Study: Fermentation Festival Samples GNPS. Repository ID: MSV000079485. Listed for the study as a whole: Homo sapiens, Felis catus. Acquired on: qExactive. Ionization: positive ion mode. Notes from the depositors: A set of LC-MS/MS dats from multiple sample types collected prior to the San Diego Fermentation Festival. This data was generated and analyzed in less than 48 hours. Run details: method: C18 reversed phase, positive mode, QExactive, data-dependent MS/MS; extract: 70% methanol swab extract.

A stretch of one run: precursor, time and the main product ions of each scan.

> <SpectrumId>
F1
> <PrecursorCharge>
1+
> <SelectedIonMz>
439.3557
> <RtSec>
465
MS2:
107.0860,0.22;
109.1015,0.40;
111.1170,0.15;
119.0858,0.17;
121.1009,0.25;
123.1167,0.19;
133.1010,0.25;
135.1166,0.19;
137.1322,0.14;
147.1165,0.16;
149.1322,0.18;
159.1171,0.17;
161.1320,0.13;
163.1477,0.13;
165.1274,0.15;
175.1481,0.13;
177.1270,0.21;
189.1635,0.28;
191.1792,0.13;
207.1741,0.22;
421.3451,0.83;
439.3557,1.00
$$$$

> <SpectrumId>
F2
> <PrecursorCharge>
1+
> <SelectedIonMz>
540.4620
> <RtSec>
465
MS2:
110.0967,0.10;
111.0806,0.05;
120.0807,0.10;
121.0648,0.10;
126.0912,0.24;
138.0911,1.00;
139.0752,0.19;
156.1017,0.70;
174.1122,0.29;
308.2934,0.09;
504.4433,0.06;
522.4508,0.57;
540.4630,0.35
$$$$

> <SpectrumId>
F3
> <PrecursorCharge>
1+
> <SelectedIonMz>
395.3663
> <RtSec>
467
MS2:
105.0700,0.25;
107.0859,0.27;
109.1015,0.31;
111.1169,0.18;
119.0857,0.15;
121.1012,0.20;
123.1168,0.19;
131.0851,0.14;
133.1012,0.38;
135.1171,0.18;
137.1325,0.14;
145.1011,0.61;
147.1164,0.41;
149.1323,0.19;
159.1167,0.73;
161.1322,0.21;
173.1323,0.31;
199.1479,0.17;
213.1630,0.17;
241.1950,0.14;
255.2103,0.13;
395.3696,1.00
$$$$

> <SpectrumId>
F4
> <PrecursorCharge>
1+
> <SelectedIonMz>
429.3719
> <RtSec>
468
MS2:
107.0857,0.03;
109.1014,0.06;
111.1169,0.03;
121.1012,0.03;
123.1166,0.03;
133.1011,0.03;
135.1168,0.04;
137.1325,0.03;
147.1164,0.04;
149.1320,0.02;
157.1011,0.04;
159.1167,0.06;
163.1118,0.03;
163.1476,0.02;
173.1323,0.03;
175.1116,0.09;
229.1580,0.03;
253.1947,0.03;
271.2046,0.02;
393.3514,0.12;
411.3612,0.22;
429.3720,1.00
$$$$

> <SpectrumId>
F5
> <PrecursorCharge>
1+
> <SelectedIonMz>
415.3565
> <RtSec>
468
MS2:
107.0858,0.27;
109.1014,0.44;
111.1169,0.24;
121.1012,0.29;
123.0806,0.23;
123.1169,0.24;
133.1010,0.25;
135.1166,0.29;
145.1009,0.30;
147.1166,0.28;
159.1166,0.32;
171.1163,0.23;
175.1115,0.50;
185.1321,0.26;
217.1585,0.23;
229.1584,0.29;
239.1786,0.23;
257.1895,0.26;
271.2051,0.26;
343.2988,0.30;
379.3355,0.42;
397.3448,1.00
$$$$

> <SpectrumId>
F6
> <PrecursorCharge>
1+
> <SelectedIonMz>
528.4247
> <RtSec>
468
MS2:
101.0600,0.16;
107.0859,0.04;
109.1014,0.05;
119.0856,0.04;
129.0546,0.10;
145.1009,0.05;
149.0959,0.19;
163.1115,0.19;
167.1065,0.49;
181.1220,0.06;
191.1064,0.33;
209.1170,1.00;
227.1276,0.07;
493.3888,0.06
$$$$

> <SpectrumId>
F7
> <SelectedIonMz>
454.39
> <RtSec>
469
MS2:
154.1223,0.06;
155.1064,0.08;
196.1330,0.13;
406.3673,0.14;
418.3668,0.10;
436.3777,1.00
$$$$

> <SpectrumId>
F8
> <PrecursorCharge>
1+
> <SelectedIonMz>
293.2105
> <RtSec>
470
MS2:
149.0961,0.05;
151.1116,1.00;
159.1168,0.05;
163.1115,0.07;
177.1274,0.10;
223.1330,0.05;
275.2001,0.08;
293.2102,0.13
$$$$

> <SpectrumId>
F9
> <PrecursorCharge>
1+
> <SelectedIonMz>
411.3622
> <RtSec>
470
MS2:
105.0701,0.10;
107.0858,0.17;
109.1013,0.28;
119.0858,0.11;
121.1013,0.17;
123.1171,0.15;
133.1010,0.12;
135.1167,0.22;
137.1324,0.16;
147.1166,0.18;
149.1326,0.17;
157.1013,0.12;
159.1162,0.09;
161.1325,0.14;
163.1478,0.14;
175.1478,0.08;
177.1637,0.09;
189.1638,0.11;
191.1792,0.36;
203.1792,0.15;
393.3512,0.19;
411.3620,1.00
$$$$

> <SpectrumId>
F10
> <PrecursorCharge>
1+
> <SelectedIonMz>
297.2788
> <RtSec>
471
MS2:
107.0859,0.56;
109.1014,0.62;
111.0807,0.32;
111.1171,0.41;
121.1012,1.00;
123.1166,0.31;
125.0955,0.24;
125.1326,0.11;
135.1167,0.90;
137.1322,0.14;
139.1116,0.21;
147.1165,0.07;
149.1325,0.79;
151.1478,0.12;
153.1272,0.15;
163.1479,0.36;
167.1429,0.17;
177.1640,0.23;
191.1790,0.19;
205.1956,0.11;
247.2413,0.68;
265.2517,0.36
$$$$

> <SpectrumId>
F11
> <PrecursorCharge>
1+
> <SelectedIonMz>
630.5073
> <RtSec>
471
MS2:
107.0856,0.57;
109.1013,1.00;
119.0857,0.30;
121.1011,0.46;
123.1169,0.36;
135.1168,0.44;
147.1169,0.46;
149.1325,0.43;
159.1166,0.27;
161.1320,0.47;
163.1481,0.61;
173.1320,0.27;
177.1639,0.40;
187.1475,0.33;
189.1635,0.30;
201.1631,0.31;
203.1792,0.88;
215.1789,0.32;
217.1951,0.35;
229.1946,0.52;
325.2879,0.38;
407.3674,0.80
$$$$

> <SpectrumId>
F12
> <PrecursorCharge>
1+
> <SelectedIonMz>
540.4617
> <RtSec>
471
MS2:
110.0965,0.11;
111.0809,0.05;
120.0811,0.09;
121.0649,0.10;
126.0912,0.24;
138.0912,1.00;
139.0751,0.16;
156.1017,0.68;
174.1123,0.26;
504.4437,0.07;
522.4506,0.54;
540.4642,0.37
$$$$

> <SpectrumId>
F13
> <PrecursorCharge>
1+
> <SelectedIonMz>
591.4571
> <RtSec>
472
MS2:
235.1306,0.20;
317.2089,0.08;
335.1861,0.03;
335.2186,0.73;
411.3611,0.08;
591.4615,1.00
$$$$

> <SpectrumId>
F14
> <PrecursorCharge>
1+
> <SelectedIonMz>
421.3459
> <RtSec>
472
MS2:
109.1013,0.06;
121.1013,0.10;
133.1012,0.05;
135.1169,0.04;
159.1167,0.07;
173.1323,0.28;
175.1479,0.11;
189.1633,0.04;
191.1791,0.09;
199.1477,0.06;
217.1584,1.00;
421.3470,0.08
$$$$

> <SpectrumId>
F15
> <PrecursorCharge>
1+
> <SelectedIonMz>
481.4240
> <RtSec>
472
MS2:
105.0702,0.24;
107.0859,0.28;
109.1014,1.00;
111.0805,0.15;
111.1170,0.34;
119.0858,0.27;
121.1013,0.31;
123.0804,0.14;
123.1169,0.44;
133.1010,0.60;
135.1167,0.27;
137.0956,0.20;
147.1167,0.44;
149.1327,0.27;
151.1116,0.25;
161.1321,0.43;
163.1479,0.24;
165.1272,0.18;
175.1480,0.27;
179.1426,0.14;
189.1631,0.23;
245.2263,0.29
$$$$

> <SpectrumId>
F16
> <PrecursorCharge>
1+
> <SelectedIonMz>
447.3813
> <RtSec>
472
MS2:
107.0857,0.14;
109.1011,0.17;
121.1011,0.13;
133.1006,0.13;
135.1164,0.20;
145.1010,0.18;
147.1164,0.19;
149.1318,0.13;
157.1010,0.37;
159.1165,0.41;
161.1316,0.14;
171.1166,0.13;
173.1321,0.25;
175.1116,0.17;
187.1486,0.13;
189.1271,0.13;
225.1633,0.13;
239.1783,0.15;
253.1942,0.17;
383.3649,0.14;
393.3509,1.00;
411.3618,0.41
$$$$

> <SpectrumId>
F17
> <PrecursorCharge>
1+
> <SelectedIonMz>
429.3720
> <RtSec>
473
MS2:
105.0701,0.13;
107.0858,0.14;
109.1014,0.27;
119.0856,0.14;
121.1014,0.16;
123.1168,0.19;
133.1011,0.16;
135.1167,0.22;
145.1010,0.21;
147.1166,0.21;
149.1323,0.17;
157.1011,0.25;
159.1165,0.27;
161.1322,0.16;
173.1322,0.14;
175.1116,0.20;
253.1945,0.21;
271.2055,0.12;
383.3670,0.14;
393.3509,0.58;
411.3610,0.70;
429.3717,1.00
$$$$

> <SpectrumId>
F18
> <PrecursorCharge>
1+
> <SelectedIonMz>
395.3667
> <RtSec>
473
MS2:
105.0701,0.28;
107.0858,0.24;
109.1013,0.32;
111.1170,0.16;
119.0856,0.15;
121.1014,0.14;
123.1170,0.16;
131.0854,0.23;
133.1010,0.52;
135.1167,0.18;
145.1010,0.77;
147.1166,0.50;
149.1323,0.15;
157.1011,0.14;
159.1166,0.78;
161.1323,0.26;
173.1322,0.30;
199.1476,0.19;
213.1636,0.20;
241.1941,0.15;
255.2106,0.20;
395.3687,1.00
$$$$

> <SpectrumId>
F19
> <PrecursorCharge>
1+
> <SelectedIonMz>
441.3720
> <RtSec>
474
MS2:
107.0858,0.36;
109.1014,0.61;
119.0856,0.23;
121.1012,0.48;
123.1168,0.33;
133.1011,0.28;
135.1169,0.31;
149.1324,0.24;
161.1320,0.31;
163.1479,0.22;
175.1483,0.25;
189.1637,0.24;
191.1792,0.29;
203.1793,0.72;
205.1584,0.46;
205.1947,0.26;
217.1948,0.45;
221.1894,0.38;
231.2100,0.36;
245.2253,0.31;
423.3619,1.00;
441.3765,0.27
$$$$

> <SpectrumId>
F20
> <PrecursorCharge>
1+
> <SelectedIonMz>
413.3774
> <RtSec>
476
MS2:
105.0701,0.27;
107.0856,0.19;
109.1013,0.34;
119.0856,0.19;
121.1011,0.26;
123.1168,0.22;
133.1010,0.36;
135.1166,0.25;
137.1323,0.18;
145.1009,0.28;
147.1165,0.34;
149.1323,0.19;
159.1166,0.64;
161.1322,0.38;
173.1322,0.34;
175.1479,0.18;
187.1478,0.22;
199.1478,0.18;
213.1635,0.31;
255.2103,0.21;
395.3670,1.00;
413.3775,0.37
$$$$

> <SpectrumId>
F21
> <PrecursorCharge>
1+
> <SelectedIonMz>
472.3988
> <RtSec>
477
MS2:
109.1014,0.16;
111.1170,0.08;
113.0600,0.05;
115.0755,0.08;
123.1169,0.09;
125.0597,1.00;
143.0701,0.66;
295.2990,0.05
$$$$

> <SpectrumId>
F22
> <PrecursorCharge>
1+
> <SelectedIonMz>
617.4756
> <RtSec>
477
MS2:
195.0988,0.32;
317.2079,0.05;
333.1672,0.18;
335.2184,0.65;
337.2338,0.08;
617.4774,1.00
$$$$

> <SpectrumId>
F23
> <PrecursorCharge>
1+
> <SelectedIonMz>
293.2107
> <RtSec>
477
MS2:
107.0856,0.16;
119.0857,0.22;
121.1011,0.16;
123.0805,0.16;
125.0959,0.07;
131.0855,0.09;
133.1011,0.15;
137.0964,0.07;
145.1012,0.20;
147.0805,0.07;
147.1163,0.07;
149.0960,0.35;
151.1116,1.00;
159.1169,0.15;
163.1114,0.64;
165.1271,0.17;
177.1271,0.17;
187.1116,0.07;
205.1218,0.21;
223.1322,0.60;
275.2001,0.43;
293.2099,0.61
$$$$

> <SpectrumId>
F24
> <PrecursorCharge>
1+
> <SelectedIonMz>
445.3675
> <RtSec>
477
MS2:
107.0859,0.18;
109.1012,0.19;
111.1174,0.13;
123.1167,0.16;
133.1009,0.13;
137.0592,0.48;
151.0748,0.22;
152.0829,0.18;
159.1166,0.17;
175.1115,0.09;
193.1223,0.14;
207.1379,0.18;
245.1534,0.09;
359.0271,0.15;
381.3506,0.24;
385.3457,0.23;
399.3619,0.27;
409.3441,0.17;
413.3408,0.23;
417.3712,0.37;
427.3551,0.28;
428.3634,1.00
$$$$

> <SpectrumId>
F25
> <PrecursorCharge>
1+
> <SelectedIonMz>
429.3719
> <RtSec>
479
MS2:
107.0857,0.26;
109.1014,0.38;
111.1170,0.25;
121.1012,0.24;
123.1168,0.27;
133.1010,0.30;
135.1166,0.27;
145.1010,0.24;
147.1166,0.31;
157.1010,0.31;
159.1166,0.34;
171.1165,0.24;
175.1116,0.49;
185.1322,0.23;
217.1583,0.23;
229.1584,0.28;
253.1947,0.27;
271.2050,0.29;
357.3149,0.26;
393.3509,0.59;
411.3614,1.00;
429.3713,0.38
$$$$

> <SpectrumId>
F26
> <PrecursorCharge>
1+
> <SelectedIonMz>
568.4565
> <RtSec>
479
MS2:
101.0600,0.06;
107.0858,0.05;
125.0960,0.18;
133.1012,0.12;
135.0804,0.07;
139.0753,0.10;
139.1115,0.06;
145.1007,0.11;
149.0958,0.18;
151.0748,0.06;
151.1113,0.26;
153.0907,0.19;
159.1168,0.05;
165.0911,0.10;
167.1065,0.53;
177.0905,0.13;
183.1015,0.17;
195.1013,1.00;
259.1687,0.09;
277.1792,0.17
$$$$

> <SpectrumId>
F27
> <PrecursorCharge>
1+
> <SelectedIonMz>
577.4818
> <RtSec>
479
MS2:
105.0702,0.49;
107.0857,0.80;
109.1013,0.91;
111.0806,0.47;
119.0856,0.46;
121.1011,0.86;
123.1169,0.55;
125.0962,0.75;
133.1009,0.61;
135.1168,1.00;
139.1114,0.22;
147.1168,0.27;
149.0596,0.58;
149.1323,0.98;
151.1112,0.28;
159.1166,0.49;
161.1320,0.47;
177.1269,0.56;
189.1116,0.21;
265.2508,0.21;
277.2153,0.98;
295.2263,0.20
$$$$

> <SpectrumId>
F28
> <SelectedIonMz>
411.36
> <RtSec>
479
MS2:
107.0858,0.11;
109.1014,0.16;
111.1167,0.07;
119.0859,0.08;
121.1015,0.11;
123.1168,0.10;
133.1012,0.09;
135.1167,0.10;
145.1012,0.08;
147.1168,0.09;
149.1324,0.07;
157.1012,0.14;
159.1166,0.12;
161.1325,0.11;
171.1167,0.07;
173.1326,0.06;
175.1119,0.11;
185.1321,0.06;
199.1477,0.09;
253.1932,0.08;
393.3513,0.25;
411.3616,1.00
$$$$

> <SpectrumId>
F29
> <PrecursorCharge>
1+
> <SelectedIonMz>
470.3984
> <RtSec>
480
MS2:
109.1013,0.12;
111.1170,0.12;
121.1013,0.09;
123.1169,0.09;
145.1009,0.10;
147.1166,0.09;
149.0958,0.10;
159.1166,0.15;
175.1115,0.24;
199.1479,0.11;
203.1425,0.11;
215.1428,0.09;
217.1583,0.18;
229.1584,0.17;
253.1944,0.12;
257.1894,0.16;
271.2050,0.21;
353.3191,0.11;
357.3146,0.25;
393.3507,0.26;
411.3612,1.00;
429.3719,0.40
$$$$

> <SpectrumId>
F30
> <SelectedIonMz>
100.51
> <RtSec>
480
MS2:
100.0760,1.00;
100.1122,0.05
$$$$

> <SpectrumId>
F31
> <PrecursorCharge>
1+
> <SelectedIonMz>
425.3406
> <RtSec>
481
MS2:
107.0857,0.10;
109.1013,0.18;
121.1012,0.11;
123.1168,0.09;
133.1010,0.06;
135.1167,0.13;
137.1324,0.05;
147.1165,0.09;
149.1323,0.11;
151.0750,0.06;
161.1322,0.05;
163.1478,0.11;
175.1479,0.08;
177.1634,0.08;
189.1634,0.17;
191.1792,0.09;
203.1794,0.05;
205.1948,0.05;
217.1946,0.09;
231.2101,0.06;
407.3680,0.10;
425.3393,1.00
$$$$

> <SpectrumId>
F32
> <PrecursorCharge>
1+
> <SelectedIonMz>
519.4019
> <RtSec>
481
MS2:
235.1300,1.00;
319.2238,0.47;
519.4012,0.82
$$$$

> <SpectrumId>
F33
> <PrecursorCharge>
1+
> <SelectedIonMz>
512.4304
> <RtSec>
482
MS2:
101.0600,0.50;
105.0701,0.17;
113.0598,0.48;
119.0857,0.10;
125.0596,0.08;
129.0545,0.26;
131.0852,0.04;
133.1011,0.70;
147.1166,0.26;
151.1115,0.19;
157.1011,0.21;
165.1272,0.20;
175.1115,0.90;
193.1220,1.00;
211.1325,0.53;
447.3457,0.05;
471.3730,0.04
$$$$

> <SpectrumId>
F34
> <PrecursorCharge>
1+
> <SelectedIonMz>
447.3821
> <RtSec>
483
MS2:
107.0857,0.09;
109.1011,0.23;
111.1174,0.11;
121.0647,0.09;
123.1163,0.10;
133.1010,0.21;
139.0751,0.12;
145.1008,0.10;
147.1166,0.11;
157.1006,0.39;
159.1167,0.27;
161.1320,0.10;
173.1321,0.10;
175.1111,0.10;
185.1321,0.21;
189.1273,0.10;
239.1781,0.11;
353.3203,0.11;
393.3515,1.00;
411.3609,0.88;
429.3710,0.32;
447.3756,0.64
$$$$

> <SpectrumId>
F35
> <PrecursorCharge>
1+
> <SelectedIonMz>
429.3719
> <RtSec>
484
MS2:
105.0701,0.21;
107.0858,0.22;
109.1013,0.42;
111.1168,0.24;
119.0857,0.21;
121.1011,0.26;
123.1169,0.22;
133.1012,0.23;
135.1169,0.20;
145.1007,0.19;
147.1166,0.23;
149.1324,0.19;
157.1010,0.21;
159.1161,0.26;
173.1322,0.19;
175.1117,0.38;
213.1639,0.19;
253.1945,0.23;
271.2058,0.23;
393.3512,0.55;
411.3611,0.98;
429.3719,1.00
$$$$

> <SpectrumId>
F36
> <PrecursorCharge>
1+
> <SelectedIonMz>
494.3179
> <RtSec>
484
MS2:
253.0418,0.40;
309.1044,0.90;
365.1669,1.00;
421.2291,0.05
$$$$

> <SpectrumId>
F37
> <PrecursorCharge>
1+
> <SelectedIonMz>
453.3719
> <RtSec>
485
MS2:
109.1014,0.37;
121.1012,0.13;
123.1169,0.37;
135.1167,0.14;
137.1323,1.00;
147.1167,0.10;
149.1324,0.15;
173.1323,0.15;
175.1478,0.17;
179.1789,0.11;
187.1479,0.14;
189.1634,0.11;
199.1477,0.12;
201.1635,0.22;
203.1791,0.33;
213.1634,0.24;
215.1790,0.28;
241.1947,0.16;
243.2103,0.33;
255.2101,0.21;
269.2259,0.14;
393.3508,0.49
$$$$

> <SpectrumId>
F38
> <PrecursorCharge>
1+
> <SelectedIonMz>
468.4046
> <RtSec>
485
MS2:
101.0601,0.08;
107.0857,0.10;
119.0858,0.06;
121.0648,0.14;
121.1013,0.08;
133.1011,0.11;
135.1167,0.43;
139.0755,0.06;
149.1323,0.31;
159.1167,0.31;
177.1272,1.00;
195.1378,0.37
$$$$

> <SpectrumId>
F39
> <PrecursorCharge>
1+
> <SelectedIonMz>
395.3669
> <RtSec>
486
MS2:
105.0700,0.30;
107.0858,0.28;
109.1014,0.33;
111.1170,0.18;
119.0855,0.17;
121.1014,0.19;
123.1167,0.19;
131.0854,0.25;
133.1010,0.53;
135.1170,0.21;
145.1010,0.80;
147.1167,0.56;
149.1328,0.16;
157.1009,0.18;
159.1166,0.87;
161.1322,0.27;
173.1324,0.43;
185.1323,0.15;
199.1475,0.16;
213.1635,0.22;
255.2103,0.19;
395.3700,1.00
$$$$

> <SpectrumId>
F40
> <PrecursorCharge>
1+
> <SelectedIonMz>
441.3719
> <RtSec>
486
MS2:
107.0857,0.37;
109.1014,0.72;
119.0855,0.21;
121.1012,0.70;
123.1169,0.55;
133.1011,0.40;
135.1167,0.48;
137.1323,0.42;
147.1166,0.26;
149.1322,0.35;
161.1322,0.28;
163.1479,0.19;
175.1479,0.28;
189.1635,0.21;
203.1789,0.14;
217.1948,0.16;
231.2101,0.25;
245.2259,0.40;
257.2257,0.34;
271.2414,0.35;
303.2312,0.26;
441.3718,1.00
$$$$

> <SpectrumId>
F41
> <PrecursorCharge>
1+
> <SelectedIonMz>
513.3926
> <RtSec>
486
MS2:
107.0857,0.04;
109.1017,0.06;
119.0856,0.07;
121.1013,0.07;
133.1011,0.07;
135.1165,0.07;
147.1165,0.05;
149.1319,0.05;
161.1323,0.04;
163.1480,0.08;
175.1479,0.06;
177.1636,0.05;
189.1636,0.41;
191.1792,0.49;
201.1631,0.09;
203.1792,1.00;
217.1946,0.07;
231.2103,0.07;
263.1999,0.06;
383.2771,0.05;
393.3506,0.09
$$$$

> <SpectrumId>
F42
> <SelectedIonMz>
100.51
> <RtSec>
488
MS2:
100.0760,1.00;
100.1123,0.08;
100.9569,0.02
$$$$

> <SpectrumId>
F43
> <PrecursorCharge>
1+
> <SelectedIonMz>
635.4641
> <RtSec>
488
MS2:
211.0938,1.00;
617.4529,0.94;
635.4658,0.14
$$$$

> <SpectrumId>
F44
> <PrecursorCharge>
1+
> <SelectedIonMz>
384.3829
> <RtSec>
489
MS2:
100.0759,0.36;
107.0858,0.31;
109.1014,0.50;
111.0806,0.34;
111.1170,1.00;
114.0915,0.38;
121.1010,0.54;
123.1169,0.25;
125.0964,0.30;
125.1326,0.19;
128.1069,0.20;
135.1166,0.72;
139.1117,0.24;
142.1226,0.07;
149.1324,0.57;
156.1381,0.09;
163.1465,0.31;
177.1631,0.17;
331.3359,0.16;
349.3454,0.19;
366.3735,0.53;
384.3819,0.24
$$$$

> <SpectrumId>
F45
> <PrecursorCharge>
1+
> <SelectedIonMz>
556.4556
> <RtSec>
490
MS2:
101.0601,0.16;
107.0860,0.05;
109.1013,0.05;
121.1012,0.04;
129.0546,0.11;
145.1010,0.05;
149.0959,0.22;
163.1119,0.14;
167.1064,0.48;
173.0958,0.05;
181.1224,0.07;
191.1064,0.32;
209.1169,1.00;
227.1276,0.05;
521.4180,0.08
$$$$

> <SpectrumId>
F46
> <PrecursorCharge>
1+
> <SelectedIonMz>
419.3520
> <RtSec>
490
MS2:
149.0230,0.58;
153.0544,1.00
$$$$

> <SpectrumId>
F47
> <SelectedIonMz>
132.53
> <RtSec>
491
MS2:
100.0142,0.04;
101.0113,0.05;
105.0701,0.05;
115.9643,0.11;
117.9596,1.00;
118.9677,0.21
$$$$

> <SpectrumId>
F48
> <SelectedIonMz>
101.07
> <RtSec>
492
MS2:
101.0349,0.04;
101.0713,1.00;
101.0792,0.23;
101.1075,0.04
$$$$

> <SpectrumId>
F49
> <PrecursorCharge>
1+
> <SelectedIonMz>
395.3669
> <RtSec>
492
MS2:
105.0701,0.30;
107.0857,0.27;
109.1014,0.33;
111.1171,0.19;
119.0857,0.16;
121.1012,0.18;
123.1168,0.22;
131.0854,0.26;
133.1011,0.58;
135.1169,0.17;
145.1010,0.86;
147.1166,0.57;
149.1324,0.15;
157.1011,0.20;
159.1166,0.92;
161.1323,0.24;
173.1322,0.35;
199.1481,0.20;
213.1634,0.23;
241.1937,0.14;
255.2101,0.19;
395.3669,1.00
$$$$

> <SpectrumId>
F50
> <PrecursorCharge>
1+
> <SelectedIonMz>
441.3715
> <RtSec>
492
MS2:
107.0859,0.39;
109.1014,0.72;
119.0856,0.21;
121.1013,0.74;
123.1168,0.57;
133.1012,0.34;
135.1169,0.43;
137.1325,0.41;
147.1169,0.22;
149.1326,0.30;
161.1326,0.28;
163.1475,0.19;
175.1480,0.31;
189.1634,0.21;
217.1944,0.17;
231.2107,0.24;
245.2259,0.38;
256.2136,0.16;
257.2264,0.28;
271.2413,0.31;
303.2313,0.20;
441.3719,1.00
$$$$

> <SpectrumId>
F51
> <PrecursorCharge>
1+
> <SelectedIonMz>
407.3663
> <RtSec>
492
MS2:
105.0702,0.15;
107.0858,0.23;
109.1014,0.35;
119.0856,0.25;
121.1012,0.35;
123.1168,0.20;
133.1011,0.24;
135.1163,0.16;
137.1323,0.13;
147.1166,0.47;
149.1326,0.14;
161.1323,0.30;
175.1482,0.14;
177.1633,0.12;
189.1637,0.13;
191.1791,0.17;
201.1636,0.11;
203.1792,1.00;
217.1951,0.16;
255.2099,0.14;
269.2256,0.14;
311.2719,0.11
$$$$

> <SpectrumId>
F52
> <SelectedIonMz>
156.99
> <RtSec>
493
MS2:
115.9642,1.00;
133.9747,0.17
$$$$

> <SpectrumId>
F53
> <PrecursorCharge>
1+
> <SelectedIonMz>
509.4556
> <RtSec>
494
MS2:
105.0702,0.32;
107.0858,0.46;
109.1014,1.00;
111.1170,0.46;
119.0859,0.36;
121.1012,0.45;
123.1169,0.47;
133.1011,0.65;
135.1168,0.35;
137.0963,0.26;
137.1323,0.29;
147.1167,0.66;
149.1325,0.32;
151.1115,0.32;
161.1326,0.39;
163.1477,0.33;
165.1279,0.21;
175.1482,0.32;
179.1423,0.20;
189.1633,0.11;
245.2262,0.28;
447.3476,0.18
$$$$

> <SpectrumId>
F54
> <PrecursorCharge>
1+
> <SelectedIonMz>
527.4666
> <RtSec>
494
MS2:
105.0700,0.34;
107.0859,0.34;
109.1013,0.85;
111.1170,0.69;
119.0858,0.34;
121.1013,0.45;
123.1169,0.65;
133.1010,0.85;
135.1163,0.31;
137.1318,0.30;
141.1270,0.40;
147.1165,0.60;
149.1321,0.31;
151.1117,0.40;
155.1430,0.41;
161.1322,0.58;
163.1481,0.32;
165.1271,0.39;
175.1475,0.36;
179.1433,0.31;
245.2257,1.00;
263.2368,0.45
$$$$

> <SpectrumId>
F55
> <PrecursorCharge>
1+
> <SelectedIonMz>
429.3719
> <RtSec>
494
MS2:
109.1015,0.06;
149.0962,0.08;
163.1115,0.19;
165.0908,1.00;
175.1115,0.07;
177.0910,0.09;
185.1528,0.08;
191.1065,0.12;
201.1271,0.05;
205.1221,0.12;
219.1378,0.08;
429.3719,0.18
$$$$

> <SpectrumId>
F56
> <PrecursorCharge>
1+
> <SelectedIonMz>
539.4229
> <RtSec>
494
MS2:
133.0859,0.15;
227.2002,0.91;
539.4281,1.00
$$$$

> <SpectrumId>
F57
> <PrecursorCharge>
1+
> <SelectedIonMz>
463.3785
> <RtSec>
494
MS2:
109.1013,0.07;
111.1172,0.08;
125.0597,0.07;
137.0598,0.15;
139.0752,0.28;
149.0960,0.06;
151.0752,0.09;
161.0951,0.06;
165.0544,0.11;
165.0911,0.11;
167.0700,0.11;
177.0908,1.00;
179.0698,0.21;
181.0853,0.05;
189.1277,0.06;
193.0855,0.07;
203.1064,0.08;
399.3615,0.16;
403.3540,0.16;
417.3708,0.23;
427.3568,0.07;
445.3666,0.31
$$$$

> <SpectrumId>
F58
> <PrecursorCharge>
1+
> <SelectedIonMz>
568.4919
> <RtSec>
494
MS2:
109.1012,0.05;
110.0968,0.10;
111.0807,0.06;
117.0913,0.04;
120.0807,0.06;
121.0649,0.05;
121.1012,0.05;
126.0913,0.33;
133.0858,0.05;
137.0956,0.06;
138.0912,1.00;
139.0749,0.23;
156.1016,0.75;
165.0907,0.20;
174.1127,0.29;
183.1014,0.11;
532.4730,0.09;
550.4813,0.67;
568.4969,0.31
$$$$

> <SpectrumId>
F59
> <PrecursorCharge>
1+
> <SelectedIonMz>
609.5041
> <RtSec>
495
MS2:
145.1003,0.02;
159.1165,0.03;
197.0783,0.25;
211.0939,0.10;
381.3504,0.03;
395.3680,0.04;
609.5084,1.00
$$$$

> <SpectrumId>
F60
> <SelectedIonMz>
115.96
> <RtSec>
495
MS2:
111.3055,1.00
$$$$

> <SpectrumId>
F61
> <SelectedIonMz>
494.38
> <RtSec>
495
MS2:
105.0337,0.33;
163.0751,1.00;
297.2782,1.00;
309.1041,0.08;
365.1668,0.09
$$$$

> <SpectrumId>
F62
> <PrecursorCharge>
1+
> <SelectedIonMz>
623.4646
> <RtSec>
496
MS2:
145.1013,0.04;
211.0937,1.00;
395.3669,0.11;
623.4586,0.71
$$$$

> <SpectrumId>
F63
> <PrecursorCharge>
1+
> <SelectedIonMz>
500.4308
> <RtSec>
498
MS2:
109.1015,0.13;
111.1168,0.08;
115.0757,0.06;
123.1168,0.12;
125.0597,1.00;
137.1324,0.07;
143.0701,0.68
$$$$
